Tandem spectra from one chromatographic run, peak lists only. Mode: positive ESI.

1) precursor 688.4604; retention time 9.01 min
strong (>30%): 688.460
weak (<5%): 117.097 133.092 175.139 389.252 447.294 505.335 563.379 621.419 679.464

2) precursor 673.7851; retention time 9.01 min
strong (>30%): 673.785
medium (5-30%): 447.291
weak (<5%): 117.097 175.138 389.253 505.335 563.377 621.417 671.938 672.187

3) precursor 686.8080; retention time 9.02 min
strong (>30%): 683.116 683.450 683.787 684.122
medium (5-30%): 117.098 175.139 389.251 447.293 505.338 684.455

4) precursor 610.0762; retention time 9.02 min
strong (>30%): 610.077
medium (5-30%): 389.255 447.297
weak (<5%): 117.097 331.212 391.233 439.282 468.306 505.339 563.378

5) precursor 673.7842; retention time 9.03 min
strong (>30%): 673.784
medium (5-30%): 389.250 447.292
weak (<5%): 99.088 117.098 175.139 505.333 563.375 621.418 670.456

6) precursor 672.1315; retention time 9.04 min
strong (>30%): 505.334 668.440 668.776 669.110 669.447 670.456
medium (5-30%): 117.097 389.251 447.294 563.373

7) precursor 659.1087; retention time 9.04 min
strong (>30%): 659.109
medium (5-30%): 447.295
weak (<5%): 117.097 133.092 175.138 389.254 505.338 563.377 621.420 653.411

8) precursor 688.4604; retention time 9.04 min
strong (>30%): 688.460
medium (5-30%): 447.294 505.337 563.375 621.419
weak (<5%): 117.097 389.253 393.213 679.461 683.424

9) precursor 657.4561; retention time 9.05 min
strong (>30%): 654.099 654.434 654.770
medium (5-30%): 117.098 389.253 447.294 505.337 563.379 621.420 653.763

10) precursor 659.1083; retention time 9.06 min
strong (>30%): 659.108
medium (5-30%): 389.253 447.295
weak (<5%): 117.097 175.138 454.286 505.336 563.377 621.419 653.409

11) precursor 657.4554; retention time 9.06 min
strong (>30%): 389.252 447.296 653.763 654.099 654.432 654.772
medium (5-30%): 117.097 175.138 505.335 563.377

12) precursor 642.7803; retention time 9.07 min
strong (>30%): 639.088 639.423 639.758 640.094
medium (5-30%): 117.097 389.253 447.293 505.337 621.420 640.426

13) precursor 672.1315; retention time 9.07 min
strong (>30%): 447.293 505.333 668.438 668.773 669.108 669.443 670.452
medium (5-30%): 117.098 389.253 563.374

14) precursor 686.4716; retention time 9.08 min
strong (>30%): 682.783 683.115 683.449 683.785
medium (5-30%): 117.097 175.138 389.255 447.292 684.120 684.450

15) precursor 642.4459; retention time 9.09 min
strong (>30%): 639.089 639.422 639.760
medium (5-30%): 117.097 389.253 447.295 505.336 563.378 638.755 640.093

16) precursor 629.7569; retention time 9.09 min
strong (>30%): 629.757
medium (5-30%): 447.295 628.160
weak (<5%): 117.097 389.254 505.336 563.377 621.419 623.401 627.908

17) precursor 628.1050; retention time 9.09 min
strong (>30%): 117.098 389.253 447.295 505.337 563.379 624.750 625.084 625.419
medium (5-30%): 621.417 624.413

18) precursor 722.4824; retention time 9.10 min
strong (>30%): 722.482
weak (<5%): 99.087 117.097 133.091 175.137 433.273 447.295 505.336 563.376 621.416

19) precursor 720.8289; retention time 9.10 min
strong (>30%): 717.139 717.473 717.811 718.143
medium (5-30%): 117.097 175.138 447.291 505.335 679.461 718.478

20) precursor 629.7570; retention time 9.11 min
strong (>30%): 629.756
medium (5-30%): 389.253 447.294
weak (<5%): 117.098 410.261 505.335 563.376 621.421 627.907 628.160

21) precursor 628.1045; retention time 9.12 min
strong (>30%): 117.097 175.138 389.254 447.294 505.336 563.379 621.419 624.407 624.749 625.083

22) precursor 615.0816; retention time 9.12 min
strong (>30%): 615.082
medium (5-30%): 447.295 612.416
weak (<5%): 117.097 389.253 405.249 446.289 505.336 563.377 612.917

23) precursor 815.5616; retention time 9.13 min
strong (>30%): 815.563
medium (5-30%): 447.294 505.336
weak (<5%): 117.097 175.138 389.254 563.377 621.420 679.461 737.501

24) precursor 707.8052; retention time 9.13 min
strong (>30%): 707.806
medium (5-30%): 447.293
weak (<5%): 117.098 175.138 389.255 505.334 563.376 621.417 704.472 704.973

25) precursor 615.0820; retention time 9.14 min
strong (>30%): 615.082
medium (5-30%): 447.295 505.337 612.414 612.917
weak (<5%): 117.097 389.254 417.266 563.381 579.373

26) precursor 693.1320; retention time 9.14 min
strong (>30%): 693.132
medium (5-30%): 447.291 505.333
weak (<5%): 99.088 117.097 175.139 389.253 563.375 621.417 679.460

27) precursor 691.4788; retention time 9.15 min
strong (>30%): 447.290 687.787 688.123 688.458 688.791
medium (5-30%): 117.098 389.251 505.332 563.374 621.416

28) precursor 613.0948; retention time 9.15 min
strong (>30%): 389.254 447.294 505.338 563.378 609.738 610.073 610.409 610.743 611.406
medium (5-30%): 117.097

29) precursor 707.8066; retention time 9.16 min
strong (>30%): 707.807
medium (5-30%): 447.293 505.335 704.471 704.975
weak (<5%): 117.097 389.253 563.376 621.417 679.461

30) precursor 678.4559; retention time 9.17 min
strong (>30%): 678.456
medium (5-30%): 447.296
weak (<5%): 117.097 389.254 425.266 505.337 563.380 621.421 653.411 675.448

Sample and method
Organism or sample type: Mus musculus
MS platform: impact
Method: LC-MS C18 positive ESI, maXis Impact
Material: feces
Infection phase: post
Extract: 50% methanol
Latitude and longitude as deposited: 32.84 N, 117.26 W
Time: day 21 post-infection
Treatment: Trypanosoma cruzi infection (CL+Luc)
Health: Chagas disease (infected)
